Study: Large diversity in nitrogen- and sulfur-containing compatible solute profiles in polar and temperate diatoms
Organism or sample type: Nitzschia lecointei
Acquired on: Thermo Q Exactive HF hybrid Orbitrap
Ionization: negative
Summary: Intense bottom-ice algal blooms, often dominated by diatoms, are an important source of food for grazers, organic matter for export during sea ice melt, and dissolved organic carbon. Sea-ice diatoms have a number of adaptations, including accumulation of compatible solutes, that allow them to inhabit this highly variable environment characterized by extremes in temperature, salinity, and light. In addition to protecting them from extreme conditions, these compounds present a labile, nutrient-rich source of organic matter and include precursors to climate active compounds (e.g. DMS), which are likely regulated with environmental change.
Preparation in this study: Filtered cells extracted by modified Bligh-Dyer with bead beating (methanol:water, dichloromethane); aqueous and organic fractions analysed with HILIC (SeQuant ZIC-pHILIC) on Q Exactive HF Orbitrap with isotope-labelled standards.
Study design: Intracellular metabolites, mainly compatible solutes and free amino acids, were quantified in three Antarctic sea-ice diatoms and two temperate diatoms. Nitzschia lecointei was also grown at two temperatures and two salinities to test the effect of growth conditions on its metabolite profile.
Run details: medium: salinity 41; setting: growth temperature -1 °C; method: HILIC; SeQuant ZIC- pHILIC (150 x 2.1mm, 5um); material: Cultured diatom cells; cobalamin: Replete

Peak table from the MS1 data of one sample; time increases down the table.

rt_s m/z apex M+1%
99 311.169 3.5e5 -
99 325.185 2.6e5 -
99 146.024 1.6e5 -
99 297.153 1.5e5 -
99 265.148 1.3e5 -
99 114.019 1.1e5 -
99 239.140 1.0e5 -
100 339.905 1.9e5 -
102 118.926 1.1e5 -
103 89.023 1.1e5 -
104 665.395 5.7e5 53
104 277.145 3.6e5 -
104 253.218 2.0e5 -
105 61.017 6.4e5 -
105 60.980 4.9e5 -
105 275.202 3.6e5 -
105 61.003 3.5e5 -
105 60.947 3.5e5 -
105 251.202 2.8e5 -
105 100.039 1.4e5 -
105 206.163 1.1e5 -
106 162.982 6.5e5 -
106 227.202 6.1e5 -
106 118.992 4.5e5 -
106 227.494 2.0e5 -
106 322.244 2.0e5 -
107 269.213 3.0e5 -
107 287.166 2.2e5 -
107 61.010 2.0e5 -
107 299.202 1.8e5 -
107 81.045 1.7e5 -
107 275.166 1.4e5 -
107 235.171 1.3e5 -
107 274.049 1.0e5 -
107 136.891 8.8e4 -
107 293.176 5.5e5 -
107 291.197 5.2e5 -
107 295.192 4.1e5 -
107 289.181 1.7e5 -
107 363.219 1.6e5 -
108 261.150 6.2e5 -
108 347.223 2.7e5 -
108 297.171 2.6e5 -
108 267.197 2.6e5 -
108 215.165 2.4e5 -
108 241.181 2.3e5 -
108 187.133 2.1e5 -
108 329.176 2.0e5 -
108 311.223 1.6e5 -
108 72.008 1.6e5 -
108 64.000 1.6e5 -
108 201.149 1.4e5 -
108 332.195 1.4e5 -
109 120.056 7.4e5 -
109 185.154 5.2e5 -
109 171.067 5.1e5 -
109 147.067 3.8e5 -
109 359.223 3.2e5 35
109 61.036 3.2e5 -
109 163.062 3.0e5 -
109 265.181 2.9e5 -
109 319.155 2.4e5 -
109 124.051 1.4e5 -
110 109.040 6.7e5 -
110 307.192 5.8e5 -
110 145.051 5.0e5 -
110 247.134 4.1e5 -
110 277.181 3.1e5 -
110 123.055 2.8e5 -
110 271.228 1.7e5 -
110 335.224 1.4e5 -
110 233.155 1.2e5 -
111 105.045 7.1e5 -
111 347.187 7.0e5 -
111 130.040 6.8e5 -
111 121.051 4.8e5 -
111 547.223 4.0e5 42
111 527.253 3.7e5 -
111 577.260 1.4e5 -
111 305.176 1.2e5 -
112 331.192 6.7e5 -
112 363.182 5.9e5 23
112 186.154 4.1e5 -
112 173.118 3.1e5 -
112 249.150 2.3e5 -
112 412.198 2.0e5 -
112 315.254 1.8e5 -
112 245.155 1.7e5 -
112 345.171 1.7e5 -
112 253.145 1.4e5 -
112 285.207 1.3e5 -
112 321.171 1.2e5 -
112 235.134 1.1e5 -
112 169.097 8.5e4 -
113 435.412 4.0e5 28
113 283.192 3.3e5 -
113 129.055 1.2e5 -
114 323.187 3.4e5 -
114 243.197 2.8e5 -
114 499.223 2.6e5 -
114 589.234 2.5e5 -
114 281.176 2.1e5 -
114 61.005 1.8e5 -
114 291.161 1.3e5 -
115 177.092 7.0e5 -
115 60.869 4.8e5 -
115 221.118 4.6e5 -
115 60.957 2.7e5 -
115 313.239 2.0e5 -
115 348.190 1.9e5 -
115 80.011 1.5e5 -
116 591.249 7.3e5 32
116 199.134 3.7e5 -
116 353.234 1.7e5 -
116 159.102 1.4e5 -
117 100.039 1.1e5 -
117 99.925 1.1e5 -
118 207.102 7.0e5 -
118 327.218 3.1e5 -
118 61.027 3.0e5 -
118 310.211 2.7e5 -
118 227.490 1.9e5 -
118 96.008 1.7e5 -
118 621.224 1.2e5 -
119 607.244 6.3e5 36
119 112.985 5.8e5 -
119 283.155 3.8e5 -
119 193.087 3.4e5 -
119 61.005 3.3e5 -
119 60.979 2.5e5 -
119 165.019 2.2e5 -
119 141.091 1.7e5 -
119 164.035 1.2e5 -
120 207.012 6.3e5 -
120 127.112 2.3e5 -
121 214.081 3.1e5 -
121 337.166 1.5e5 -
121 361.166 9.7e4 -
122 82.040 6.5e5 -
122 295.155 4.6e5 -
122 92.024 4.1e5 -
122 82.029 4.1e5 -
122 68.013 3.7e5 -
122 215.074 3.7e5 -
122 81.045 3.2e5 -
122 205.123 3.0e5 -
122 111.055 2.4e5 -
122 99.019 2.2e5 -
122 95.024 1.7e5 -
122 167.057 1.0e5 -
123 116.906 5.2e5 -
123 339.182 2.4e5 -
123 162.893 1.3e5 -
124 233.118 4.0e5 -
124 118.903 3.9e5 -
124 195.102 2.1e5 -
124 91.021 1.5e5 -
124 88.039 1.2e5 -
125 251.129 5.1e5 -
125 145.086 2.5e5 -
125 149.096 1.5e5 -
125 307.156 1.4e5 -
125 206.163 1.3e5 -
126 169.086 2.5e5 -
126 428.193 2.2e5 -
126 185.118 1.3e5 -
127 129.055 3.9e5 -
127 305.140 1.8e5 -
127 73.028 1.7e5 -
127 137.023 1.4e5 -
127 209.118 1.3e5 -
127 146.024 1.1e5 -
127 122.035 8.8e4 -
127 181.086 5.5e5 -
127 180.033 4.0e5 -
127 623.239 3.6e5 41
127 379.177 2.6e5 -
127 293.140 1.6e5 -
127 329.234 1.4e5 -
127 72.008 1.3e5 -
128 381.193 5.6e5 34
128 183.102 1.1e5 -
129 367.213 6.8e5 23
129 179.034 2.1e5 -
129 237.113 1.2e5 -
129 80.011 1.1e5 -
130 242.176 4.4e5 -
130 239.129 3.6e5 -
130 114.019 1.3e5 -
131 171.102 6.8e5 -
131 121.051 3.1e5 -
131 507.155 1.3e5 -
132 383.096 4.4e5 -
132 154.087 2.9e5 -
132 339.904 2.0e5 -
132 89.042 2.0e5 -
132 395.172 1.4e5 -
133 111.019 7.8e4 -
134 138.019 3.1e5 -
134 567.212 1.8e5 -
